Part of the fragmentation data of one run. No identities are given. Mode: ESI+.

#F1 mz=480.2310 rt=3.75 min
Very strong [over 70%]: m/z 183.0907 156.0802 144.0809
Strong [30 to 70%]: m/z 342.1799 258.1112 184.0743
Medium [10 to 30%]: m/z 343.1757 301.1540 294.1316 276.1217 212.0699 168.0801 157.0827 141.1022

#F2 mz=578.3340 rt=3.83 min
Very strong [over 70%]: m/z 267.1569 103.0387
Strong [30 to 70%]: m/z 525.2870 133.0861 89.0614
Medium [10 to 30%]: m/z 351.1674 337.1571 293.1272 279.1411 251.1296 219.1325 177.1146 147.0635 123.0425

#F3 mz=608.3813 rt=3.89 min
Very strong [over 70%]: m/z 133.0852
Strong [30 to 70%]: m/z 177.1107 89.0597
Medium [10 to 30%]: m/z 591.3536
Weak [up to 10%]: m/z 608.3804 592.3575 265.1627 221.1365 178.1148 175.0947 134.0884 131.0704 90.0630 87.0437

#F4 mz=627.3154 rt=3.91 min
Very strong [over 70%]: m/z 627.3151
Weak [up to 10%]: m/z 624.0316 570.3173 569.3098 319.1610 214.1246 213.1213 209.0738 116.0699 103.0395 86.0957

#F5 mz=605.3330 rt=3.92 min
Very strong [over 70%]: m/z 133.0855
Strong [30 to 70%]: m/z 177.1107 89.0596
Medium [10 to 30%]: m/z 591.3555 444.1357 325.0797 170.0592 134.0912 103.0386
Weak [up to 10%]: m/z 357.1477 271.1224 213.1184 131.0693 87.0438

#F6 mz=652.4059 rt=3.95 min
Very strong [over 70%]: m/z 133.0850
Strong [30 to 70%]: m/z 177.1110 89.0596
Medium [10 to 30%]: m/z 652.4055 635.3793 221.1362
Weak [up to 10%]: m/z 636.3836 309.1880 265.1616 178.1146 175.0952 134.0884 131.0688 87.0440

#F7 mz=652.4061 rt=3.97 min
Very strong [over 70%]: m/z 133.0849
Strong [30 to 70%]: m/z 177.1104 89.0595
Medium [10 to 30%]: m/z 635.3777
Weak [up to 10%]: m/z 652.4045 636.3822 265.1619 221.1362 219.1214 178.1136 175.0948 134.0885 131.0687 87.0437

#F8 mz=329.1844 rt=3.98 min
Very strong [over 70%]: m/z 89.0593
Medium [10 to 30%]: m/z 293.0410 255.1196 245.0683 227.0564 221.0477 197.0774 183.0603 179.0350 177.1122 149.0594 144.0783 133.0834
Weak [up to 10%]: m/z 151.0059

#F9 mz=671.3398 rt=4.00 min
Very strong [over 70%]: m/z 671.3405
Weak [up to 10%]: m/z 668.1722 613.3360 390.1877 373.0943 357.1385 339.1312 329.1503 329.1151 311.1459 281.1291 213.1224 209.0825 137.0545

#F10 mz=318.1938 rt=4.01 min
Very strong [over 70%]: m/z 285.1222 257.1255 243.1108 133.0630
Strong [30 to 70%]: m/z 258.1110 179.0681 161.0579 145.0649 107.0486
Medium [10 to 30%]: m/z 246.1344 229.1309 229.0950 228.0889 215.0789

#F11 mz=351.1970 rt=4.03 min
Very strong [over 70%]: m/z 89.0595
Strong [30 to 70%]: m/z 177.1117 133.0846
Medium [10 to 30%]: m/z 334.2096 175.1221
Weak [up to 10%]: m/z 335.2119 288.2040 193.1319 176.1260 144.0748 134.0925 131.0694 90.0631 87.0430

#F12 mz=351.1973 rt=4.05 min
Very strong [over 70%]: m/z 175.1217 89.0595
Strong [30 to 70%]: m/z 177.1099 133.0838
Medium [10 to 30%]: m/z 335.2116 334.2076 193.1302 192.1013
Weak [up to 10%]: m/z 331.1689 217.1032 207.1106 131.0691 102.0651 73.0285

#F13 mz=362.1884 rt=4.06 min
Very strong [over 70%]: m/z 362.1852
Strong [30 to 70%]: m/z 233.0673 185.0696
Medium [10 to 30%]: m/z 359.6810 359.1792 259.0999 251.0811 231.0720 207.0520 189.0413 170.0590 159.0903 133.0837 89.0598

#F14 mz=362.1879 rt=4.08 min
Very strong [over 70%]: m/z 133.0850 89.0597
Medium [10 to 30%]: m/z 362.1843 179.0325 177.1101 124.0803 102.0666 87.0430 80.0539 73.0293
Weak [up to 10%]: m/z 206.1164 167.0647 163.0290 155.1001

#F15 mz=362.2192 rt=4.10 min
Very strong [over 70%]: m/z 89.0593
Strong [30 to 70%]: m/z 133.0842 73.0282
Medium [10 to 30%]: m/z 177.1114 102.0668 80.0541
Weak [up to 10%]: m/z 252.0579 162.0278 124.0792 111.0730 87.0437

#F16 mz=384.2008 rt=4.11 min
Very strong [over 70%]: m/z 384.2005
Medium [10 to 30%]: m/z 381.6942 133.0845 89.0596
Weak [up to 10%]: m/z 382.1932 381.1950 359.6784 277.0923 260.1249 251.0772 233.0678 207.0519 189.0422 177.1102

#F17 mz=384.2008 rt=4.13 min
Very strong [over 70%]: m/z 384.1996
Medium [10 to 30%]: m/z 258.1343 89.0600
Weak [up to 10%]: m/z 381.6939 359.1786 277.0955 260.1253 259.1360 251.0789 233.0683 209.0762 177.1093 133.0855 86.0942

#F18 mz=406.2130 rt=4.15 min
Very strong [over 70%]: m/z 406.2130
Medium [10 to 30%]: m/z 403.7063
Weak [up to 10%]: m/z 404.2076 403.2038 381.6928 277.0926 251.0778 233.0685 207.0529 189.0406 177.1102 144.0753 133.0848 89.0593

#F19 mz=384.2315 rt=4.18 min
Very strong [over 70%]: m/z 89.0591
Strong [30 to 70%]: m/z 133.0846 73.0280
Medium [10 to 30%]: m/z 180.1004 177.1092 124.0793 102.0668 87.0432 80.0539
Weak [up to 10%]: m/z 270.1789 134.0883 111.0725 90.0630 86.0964

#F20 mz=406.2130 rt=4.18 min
Very strong [over 70%]: m/z 406.2133
Medium [10 to 30%]: m/z 89.0594
Weak [up to 10%]: m/z 404.2060 403.7074 403.2037 277.0933 251.0788 233.0686 207.0512 206.1134 189.0429 177.1104 144.0758 133.0844

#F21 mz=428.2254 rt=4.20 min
Very strong [over 70%]: m/z 428.2255
Weak [up to 10%]: m/z 426.2193 425.7184 425.2171 403.2052 277.0922 251.0777 233.0674 221.1356 207.0508 177.1099 144.0754 133.0845 89.0592

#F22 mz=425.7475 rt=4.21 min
Very strong [over 70%]: m/z 133.0846 89.0592
Strong [30 to 70%]: m/z 233.0668 177.1103
Medium [10 to 30%]: m/z 403.2043 277.0930 251.0777 240.1094 221.1358 218.0964 207.0515 196.0837 189.0418 144.0755

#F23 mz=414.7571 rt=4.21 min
Very strong [over 70%]: m/z 133.0844 89.0593
Strong [30 to 70%]: m/z 177.1101
Medium [10 to 30%]: m/z 124.0788 102.0667
Weak [up to 10%]: m/z 375.1932 221.1368 144.0751 134.0885 131.0687 90.0620 87.0441 80.0545 73.0282

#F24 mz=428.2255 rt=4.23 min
Very strong [over 70%]: m/z 428.2254
Medium [10 to 30%]: m/z 425.7184 425.2171 133.0846 89.0592
Weak [up to 10%]: m/z 426.2189 403.7079 403.2047 277.0910 251.0774 233.0675 189.0420 177.1098 144.0755

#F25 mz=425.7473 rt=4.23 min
Very strong [over 70%]: m/z 133.0844 89.0592
Strong [30 to 70%]: m/z 233.0667 177.1098
Medium [10 to 30%]: m/z 403.2027 277.0934 262.1232 251.0780 240.1083 218.0963 207.0517 196.0834 189.0409 144.0749

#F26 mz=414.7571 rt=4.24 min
Very strong [over 70%]: m/z 133.0850 89.0591
Strong [30 to 70%]: m/z 177.1106
Medium [10 to 30%]: m/z 209.0753 144.0751 103.0382 102.0668 87.0441 73.0284
Weak [up to 10%]: m/z 255.1160 221.1359 195.0976 131.0694 124.0785

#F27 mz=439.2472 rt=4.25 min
Very strong [over 70%]: m/z 133.0844 89.0590
Strong [30 to 70%]: m/z 177.1097
Medium [10 to 30%]: m/z 144.0746 102.0666
Weak [up to 10%]: m/z 221.1359 178.1136 166.0878 134.0880 131.0686 124.0787 90.0627 87.0436 73.0285

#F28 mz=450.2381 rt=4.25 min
Very strong [over 70%]: m/z 450.2379
Medium [10 to 30%]: m/z 447.2292
Weak [up to 10%]: m/z 448.2332 447.7304 425.2156 277.0930 251.0782 240.1084 233.0679 221.1364 177.1101 144.0753 133.0844 89.0590

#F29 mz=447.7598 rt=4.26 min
Very strong [over 70%]: m/z 133.0843 89.0590
Strong [30 to 70%]: m/z 177.1102
Medium [10 to 30%]: m/z 425.2177 277.0924 251.0777 240.1084 233.0671 221.1355 218.0965 207.0517 196.0833 166.0880 144.0748

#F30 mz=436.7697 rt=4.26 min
Very strong [over 70%]: m/z 133.0845 89.0591
Strong [30 to 70%]: m/z 177.1098
Medium [10 to 30%]: m/z 144.0751 102.0666
Weak [up to 10%]: m/z 435.2148 221.1352 178.1139 134.0877 131.0686 124.0789 87.0435 80.0539 73.0281

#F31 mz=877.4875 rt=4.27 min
Very strong [over 70%]: m/z 877.4872
Weak [up to 10%]: m/z 874.5402 177.1096 133.0844 89.0587

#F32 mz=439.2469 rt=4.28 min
Very strong [over 70%]: m/z 133.0842 89.0590
Strong [30 to 70%]: m/z 177.1098
Medium [10 to 30%]: m/z 144.0747
Weak [up to 10%]: m/z 221.1354 166.0872 134.0873 131.0689 124.0786 102.0666 90.0629 87.0438 80.0541 73.0282

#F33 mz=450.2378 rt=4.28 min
Very strong [over 70%]: m/z 450.2375
Medium [10 to 30%]: m/z 447.2285
Weak [up to 10%]: m/z 448.2311 447.7306 425.2157 277.0929 251.0770 233.0668 221.1358 189.0411 177.1098 144.0752 133.0841 89.0590

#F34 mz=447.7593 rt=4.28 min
Very strong [over 70%]: m/z 133.0846 89.0591
Strong [30 to 70%]: m/z 177.1096
Medium [10 to 30%]: m/z 425.2144 277.0920 251.0772 240.1091 233.0665 221.1356 218.0964 207.0515 196.0835 144.0750
Weak [up to 10%]: m/z 262.1188

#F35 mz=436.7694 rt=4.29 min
Very strong [over 70%]: m/z 133.0844 89.0591
Strong [30 to 70%]: m/z 177.1094
Medium [10 to 30%]: m/z 221.1369 144.0748 102.0664
Weak [up to 10%]: m/z 435.2185 155.0968 131.0688 124.0789 103.0370 87.0441 80.0537 73.0283

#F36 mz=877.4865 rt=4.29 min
Very strong [over 70%]: m/z 877.4863
Weak [up to 10%]: m/z 177.1086 134.0891 133.0845 89.0589

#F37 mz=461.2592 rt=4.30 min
Very strong [over 70%]: m/z 133.0842 89.0589
Strong [30 to 70%]: m/z 177.1095
Medium [10 to 30%]: m/z 221.1351 144.0751
Weak [up to 10%]: m/z 178.1128 166.0867 134.0874 131.0682 124.0791 102.0665 87.0435 80.0544 73.0286

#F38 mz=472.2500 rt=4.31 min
Very strong [over 70%]: m/z 472.2501
Medium [10 to 30%]: m/z 469.2417
Weak [up to 10%]: m/z 470.2435 469.7427 447.2297 277.0916 233.0659 221.1357 218.0968 177.1097 166.0876 144.0749 133.0841 89.0590

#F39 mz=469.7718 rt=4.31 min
Very strong [over 70%]: m/z 344.1681 133.0842 89.0588
Strong [30 to 70%]: m/z 177.1098 144.0748
Medium [10 to 30%]: m/z 447.2303 345.1712 343.1606 285.1554 277.0908 251.0763 233.0670 221.1354 166.0876

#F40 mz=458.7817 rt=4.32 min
Very strong [over 70%]: m/z 133.0841 89.0590
Strong [30 to 70%]: m/z 177.1096
Medium [10 to 30%]: m/z 144.0748 102.0668
Weak [up to 10%]: m/z 221.1343 166.0872 155.0962 134.0881 131.0688 124.0791 87.0435 80.0538 73.0287

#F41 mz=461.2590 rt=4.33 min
Very strong [over 70%]: m/z 133.0841 89.0589
Strong [30 to 70%]: m/z 177.1094
Medium [10 to 30%]: m/z 144.0754
Weak [up to 10%]: m/z 221.1348 166.0874 134.0870 131.0685 124.0789 102.0667 90.0621 87.0431 80.0535 73.0287

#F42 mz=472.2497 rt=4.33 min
Very strong [over 70%]: m/z 472.2495
Medium [10 to 30%]: m/z 469.2409
Weak [up to 10%]: m/z 470.2438 469.7432 345.1699 344.1667 277.0926 233.0670 221.1344 177.1100 166.0880 144.0750 133.0841 89.0588

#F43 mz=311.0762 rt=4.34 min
Very strong [over 70%]: m/z 156.0746
Strong [30 to 70%]: m/z 156.0089 108.0430
Medium [10 to 30%]: m/z 311.0764 245.0998 154.0586 92.0486
Weak [up to 10%]: m/z 230.0775 218.0196 173.0559 157.0769 155.0660 141.0515 127.0489

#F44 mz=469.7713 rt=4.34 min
Very strong [over 70%]: m/z 344.1685
Strong [30 to 70%]: m/z 133.0843 89.0590
Medium [10 to 30%]: m/z 345.1708 343.1612 285.1545 177.1091 144.0749
Weak [up to 10%]: m/z 468.2435 447.2273 271.1384 124.0786 103.0374 102.0659

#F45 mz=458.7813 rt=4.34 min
Very strong [over 70%]: m/z 133.0840 89.0588
Strong [30 to 70%]: m/z 177.1098
Medium [10 to 30%]: m/z 144.0747 124.0790 103.0378 102.0661 87.0427
Weak [up to 10%]: m/z 257.1253 221.1358 166.0884 131.0682 80.0535 73.0278

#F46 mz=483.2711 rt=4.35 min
Very strong [over 70%]: m/z 133.0840 89.0588
Strong [30 to 70%]: m/z 177.1095
Medium [10 to 30%]: m/z 221.1351 144.0744 102.0663
Weak [up to 10%]: m/z 178.1127 166.0871 134.0877 131.0684 124.0791 90.0621 87.0431 73.0285

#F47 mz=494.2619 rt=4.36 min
Very strong [over 70%]: m/z 494.2621
Weak [up to 10%]: m/z 492.2568 491.7549 491.2531 469.2422 277.0912 240.1079 233.0658 221.1352 177.1097 166.0873 144.0747 133.0839 89.0588

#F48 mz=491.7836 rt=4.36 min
Very strong [over 70%]: m/z 133.0841 89.0589
Strong [30 to 70%]: m/z 177.1094 144.0748
Medium [10 to 30%]: m/z 469.2415 277.0919 221.1352 166.0872
Weak [up to 10%]: m/z 262.1213 251.0772 240.1083 233.0668 218.0964 134.0881

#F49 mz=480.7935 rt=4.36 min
Very strong [over 70%]: m/z 133.0840 89.0589
Strong [30 to 70%]: m/z 177.1095
Medium [10 to 30%]: m/z 221.1347 144.0749
Weak [up to 10%]: m/z 479.2385 166.0872 134.0876 131.0690 124.0792 102.0662 87.0436 80.0540 73.0281

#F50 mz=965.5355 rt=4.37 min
Very strong [over 70%]: m/z 965.5355
Weak [up to 10%]: m/z 962.5830 961.5816 177.1092 134.0878 133.0838 89.0588

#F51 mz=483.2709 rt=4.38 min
Very strong [over 70%]: m/z 133.0839 89.0588
Strong [30 to 70%]: m/z 177.1096
Medium [10 to 30%]: m/z 144.0741 102.0662
Weak [up to 10%]: m/z 349.1333 345.1393 221.1344 168.0612 166.0865 134.0868 131.0685 124.0784 87.0434

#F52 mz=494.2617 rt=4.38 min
Very strong [over 70%]: m/z 494.2618
Weak [up to 10%]: m/z 492.2565 491.7552 491.2529 469.2428 277.0914 233.0665 221.1338 177.1091 166.0867 144.0752 134.0875 133.0840 89.0588

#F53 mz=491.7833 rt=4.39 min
Very strong [over 70%]: m/z 133.0840 89.0589
Strong [30 to 70%]: m/z 177.1096
Medium [10 to 30%]: m/z 144.0746 124.0787 102.0664
Weak [up to 10%]: m/z 277.0916 233.0671 221.1353 166.0870 134.0869 103.0373 87.0435 73.0283

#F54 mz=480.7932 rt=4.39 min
Very strong [over 70%]: m/z 133.0838 89.0588
Strong [30 to 70%]: m/z 177.1090
Medium [10 to 30%]: m/z 144.0745 102.0659
Weak [up to 10%]: m/z 479.2418 221.1350 134.0877 131.0672 124.0775 103.0378 87.0430 80.0543 73.0273

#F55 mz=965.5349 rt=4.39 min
Very strong [over 70%]: m/z 965.5358
Weak [up to 10%]: m/z 962.5940 961.5824 609.3123 591.3118 590.2951 483.2281 468.2365 349.1346 177.1104 175.0948 134.0876 133.0833 89.0578

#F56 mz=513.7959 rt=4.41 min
Very strong [over 70%]: m/z 133.0839 89.0586
Strong [30 to 70%]: m/z 177.1091 144.0746
Medium [10 to 30%]: m/z 221.1352 166.0871
Weak [up to 10%]: m/z 491.2536 277.0908 240.1092 233.0662 188.1000 134.0871 131.0677 87.0431

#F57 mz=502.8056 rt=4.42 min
Very strong [over 70%]: m/z 133.0840 89.0587
Strong [30 to 70%]: m/z 177.1091
Medium [10 to 30%]: m/z 221.1348 144.0742 102.0661
Weak [up to 10%]: m/z 166.0873 155.0963 134.0879 131.0684 124.0789 87.0429 80.0542 73.0280

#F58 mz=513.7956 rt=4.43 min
Very strong [over 70%]: m/z 133.0837 89.0587
Strong [30 to 70%]: m/z 177.1091
Medium [10 to 30%]: m/z 124.0789 102.0660 80.0538 73.0281
Weak [up to 10%]: m/z 221.1346 155.0962 146.0919 144.0744 134.0872 131.0686 87.0431

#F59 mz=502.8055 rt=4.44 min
Very strong [over 70%]: m/z 133.0834 89.0584
Strong [30 to 70%]: m/z 177.1094
Medium [10 to 30%]: m/z 375.1504 170.0567 144.0741 124.0793 102.0661 87.0438
Weak [up to 10%]: m/z 221.1346 166.0869 131.0693 103.0367 90.0624

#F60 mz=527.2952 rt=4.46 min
Very strong [over 70%]: m/z 133.0837 89.0585
Strong [30 to 70%]: m/z 177.1092
Medium [10 to 30%]: m/z 221.1346 144.0743 102.0659
Weak [up to 10%]: m/z 178.1122 166.0872 155.0967 134.0868 131.0682 124.0787 87.0431 73.0279

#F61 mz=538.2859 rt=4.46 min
Very strong [over 70%]: m/z 538.2863
Weak [up to 10%]: m/z 536.2805 535.7795 535.2774 221.1346 188.0997 177.1089 166.0871 144.0743 133.0835 89.0585

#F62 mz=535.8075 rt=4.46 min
Very strong [over 70%]: m/z 133.0836
Strong [30 to 70%]: m/z 177.1091 144.0741 89.0585
Medium [10 to 30%]: m/z 221.1346 166.0874
Weak [up to 10%]: m/z 277.0907 233.0654 188.0997 178.1124 134.0872 131.0679 102.0655 87.0425

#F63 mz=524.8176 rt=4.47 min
Very strong [over 70%]: m/z 133.0837 89.0586
Strong [30 to 70%]: m/z 177.1090
Medium [10 to 30%]: m/z 221.1342 144.0746 124.0789 102.0658
Weak [up to 10%]: m/z 523.2629 166.0869 155.0967 134.0871 131.0677 87.0428 80.0535

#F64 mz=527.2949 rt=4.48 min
Very strong [over 70%]: m/z 133.0835 89.0584
Strong [30 to 70%]: m/z 177.1088
Medium [10 to 30%]: m/z 221.1335 166.0863 144.0738 134.0867 102.0659
Weak [up to 10%]: m/z 178.1120 131.0685 124.0782 90.0620 87.0432 80.0532

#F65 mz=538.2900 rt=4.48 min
Very strong [over 70%]: m/z 538.2855 133.0835
Strong [30 to 70%]: m/z 89.0584
Medium [10 to 30%]: m/z 177.1087 124.0784 102.0659
Weak [up to 10%]: m/z 535.7787 535.2767 155.0959 146.0918 134.0866 87.0429 80.0536 73.0277

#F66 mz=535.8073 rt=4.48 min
Very strong [over 70%]: m/z 133.0835 89.0584
Strong [30 to 70%]: m/z 177.1087 102.0659
Medium [10 to 30%]: m/z 124.0782 87.0428 80.0536 73.0276
Weak [up to 10%]: m/z 221.1333 155.0962 146.0910 134.0869 131.0680 111.0709

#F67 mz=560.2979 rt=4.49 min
Very strong [over 70%]: m/z 560.2982
Weak [up to 10%]: m/z 558.2931 557.7911 557.2896 221.1339 188.0999 177.1087 166.0867 144.0741 133.0833 89.0583

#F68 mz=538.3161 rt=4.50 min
Very strong [over 70%]: m/z 133.0833 89.0583
Strong [30 to 70%]: m/z 177.1084 102.0657
Medium [10 to 30%]: m/z 124.0783 87.0427 80.0534 73.0276
Weak [up to 10%]: m/z 155.0959 146.0907 134.0862 131.0677 111.0713 90.0617

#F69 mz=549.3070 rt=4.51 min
Very strong [over 70%]: m/z 133.0832 89.0584
Strong [30 to 70%]: m/z 177.1085
Medium [10 to 30%]: m/z 221.1340 166.0866 144.0742 102.0658
Weak [up to 10%]: m/z 188.0990 178.1119 146.0902 134.0869 131.0679 124.0781 87.0426

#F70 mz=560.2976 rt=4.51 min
Very strong [over 70%]: m/z 560.2975
Weak [up to 10%]: m/z 558.2913 557.7903 557.2888 221.1339 188.0992 177.1085 166.0869 144.0738 133.0835 102.0653 89.0583

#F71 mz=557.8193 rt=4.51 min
Very strong [over 70%]: m/z 133.0833
Strong [30 to 70%]: m/z 177.1083 89.0583
Medium [10 to 30%]: m/z 221.1334 166.0863 144.0744 124.0784 102.0659
Weak [up to 10%]: m/z 188.1005 155.0960 146.0906 134.0866 87.0428 80.0535

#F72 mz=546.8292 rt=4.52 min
Very strong [over 70%]: m/z 133.0832 89.0584
Strong [30 to 70%]: m/z 177.1090
Medium [10 to 30%]: m/z 221.1342 166.0866 144.0737 124.0785 102.0658
Weak [up to 10%]: m/z 545.2758 155.0957 134.0862 131.0667 103.0375 87.0429

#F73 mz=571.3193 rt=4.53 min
Very strong [over 70%]: m/z 133.0834 89.0584
Strong [30 to 70%]: m/z 177.1086
Medium [10 to 30%]: m/z 221.1335 166.0867 144.0741
Weak [up to 10%]: m/z 188.0992 178.1118 155.0955 134.0865 131.0677 124.0780 102.0658 87.0427

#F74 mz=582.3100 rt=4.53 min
Very strong [over 70%]: m/z 582.3103
Weak [up to 10%]: m/z 580.3040 579.8034 579.3020 221.1341 188.0988 177.1086 166.0867 144.0739 133.0833 89.0585

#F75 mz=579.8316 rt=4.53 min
Very strong [over 70%]: m/z 133.0833
Strong [30 to 70%]: m/z 177.1087 144.0740 89.0584
Medium [10 to 30%]: m/z 221.1339 188.0991 166.0866
Weak [up to 10%]: m/z 265.1589 210.1122 178.1123 175.0932 134.0865 131.0676 87.0429

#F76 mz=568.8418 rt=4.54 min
Very strong [over 70%]: m/z 133.0834
Strong [30 to 70%]: m/z 177.1086 89.0583
Medium [10 to 30%]: m/z 567.2887 221.1338 166.0865 144.0741
Weak [up to 10%]: m/z 175.0929 155.0959 134.0869 131.0678 124.0785 102.0657 87.0430

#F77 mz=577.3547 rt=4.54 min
Very strong [over 70%]: m/z 133.0834
Strong [30 to 70%]: m/z 177.1087 144.0740 89.0584
Medium [10 to 30%]: m/z 221.1342 188.0999 166.0866
Weak [up to 10%]: m/z 175.0932 155.0961 134.0871 131.0684 124.0782 102.0659 87.0429

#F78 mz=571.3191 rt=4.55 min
Very strong [over 70%]: m/z 133.0832 89.0582
Strong [30 to 70%]: m/z 177.1083
Medium [10 to 30%]: m/z 221.1340 166.0862 144.0741 102.0658
Weak [up to 10%]: m/z 569.3046 155.0953 134.0866 131.0671 124.0781 90.0623 87.0426

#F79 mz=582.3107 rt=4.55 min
Very strong [over 70%]: m/z 582.3094
Medium [10 to 30%]: m/z 177.1085 133.0833 89.0583
Weak [up to 10%]: m/z 579.8019 579.3010 221.1335 155.0957 146.0908 144.0738 124.0783 102.0656 87.0424 80.0534

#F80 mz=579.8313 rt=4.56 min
Very strong [over 70%]: m/z 133.0832
Strong [30 to 70%]: m/z 177.1083 89.0584
Medium [10 to 30%]: m/z 124.0781 102.0658 87.0425
Weak [up to 10%]: m/z 221.1339 155.0957 146.0906 144.0740 134.0865 131.0677 80.0533 73.0276

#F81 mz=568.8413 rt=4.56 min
Very strong [over 70%]: m/z 133.0832
Strong [30 to 70%]: m/z 177.1083 89.0582
Medium [10 to 30%]: m/z 166.0855 144.0735 124.0779 102.0659 87.0430
Weak [up to 10%]: m/z 567.2848 221.1334 175.0928 155.0957 131.0669 103.0363

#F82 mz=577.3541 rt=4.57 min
Very strong [over 70%]: m/z 133.0832 89.0582
Strong [30 to 70%]: m/z 177.1086
Medium [10 to 30%]: m/z 124.0779 102.0657 87.0428 80.0534 73.0275
Weak [up to 10%]: m/z 221.1343 155.0955 146.0904 144.0746 131.0683 103.0369

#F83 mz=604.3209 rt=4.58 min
Very strong [over 70%]: m/z 604.3210
Weak [up to 10%]: m/z 602.3152 601.8138 601.3117 221.1334 188.0984 177.1081 166.0862 144.0735 133.0830 89.0580

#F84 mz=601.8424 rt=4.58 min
Very strong [over 70%]: m/z 133.0828
Strong [30 to 70%]: m/z 177.1078 144.0736 89.0581
Medium [10 to 30%]: m/z 221.1330 188.0983 166.0864
Weak [up to 10%]: m/z 265.1574 155.0954 134.0864 131.0677 124.0774 102.0655 87.0424

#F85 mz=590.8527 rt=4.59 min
Very strong [over 70%]: m/z 343.1573
Medium [10 to 30%]: m/z 344.1607 133.0829
Weak [up to 10%]: m/z 467.2290 466.2219 345.1639 177.1078 89.0581

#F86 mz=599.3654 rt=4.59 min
Very strong [over 70%]: m/z 133.0826
Strong [30 to 70%]: m/z 177.1078 89.0580
Medium [10 to 30%]: m/z 221.1328 166.0860 144.0733 124.0774 102.0653
Weak [up to 10%]: m/z 188.0989 155.0954 131.0671 87.0426 80.0530 73.0277

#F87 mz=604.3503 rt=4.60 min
Very strong [over 70%]: m/z 133.0827 89.0580
Strong [30 to 70%]: m/z 177.1078
Medium [10 to 30%]: m/z 155.0953 146.0902 124.0777 102.0653 87.0424 80.0531 73.0272
Weak [up to 10%]: m/z 601.3134 221.1334 134.0863 131.0672

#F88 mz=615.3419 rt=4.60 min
Very strong [over 70%]: m/z 133.0827
Strong [30 to 70%]: m/z 177.1080 89.0580
Medium [10 to 30%]: m/z 221.1327 166.0858 144.0733
Weak [up to 10%]: m/z 188.0986 178.1109 155.0951 134.0866 131.0667 124.0777 102.0651 87.0423

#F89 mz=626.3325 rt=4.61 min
Very strong [over 70%]: m/z 626.3329
Weak [up to 10%]: m/z 624.3268 623.8260 623.3236 221.1330 188.0983 177.1077 166.0857 144.0734 133.0828 89.0580

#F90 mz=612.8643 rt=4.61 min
Very strong [over 70%]: m/z 133.0827
Strong [30 to 70%]: m/z 177.1080 89.0579
Medium [10 to 30%]: m/z 611.3104 221.1329 166.0858 144.0734
Weak [up to 10%]: m/z 188.0986 155.0956 134.0861 131.0673 124.0778 102.0655 87.0426

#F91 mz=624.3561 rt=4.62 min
Very strong [over 70%]: m/z 622.0129 133.0827
Strong [30 to 70%]: m/z 177.1079 144.0735 89.0578
Medium [10 to 30%]: m/z 373.1664 221.1327 188.0984 166.0856
Weak [up to 10%]: m/z 539.9926 466.2209 134.0859 124.0774 102.0654

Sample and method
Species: Homo sapiens
Acquired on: maXis
Material: feces (swab extract)
Extract: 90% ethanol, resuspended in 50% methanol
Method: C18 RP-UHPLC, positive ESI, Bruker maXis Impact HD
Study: feeding study
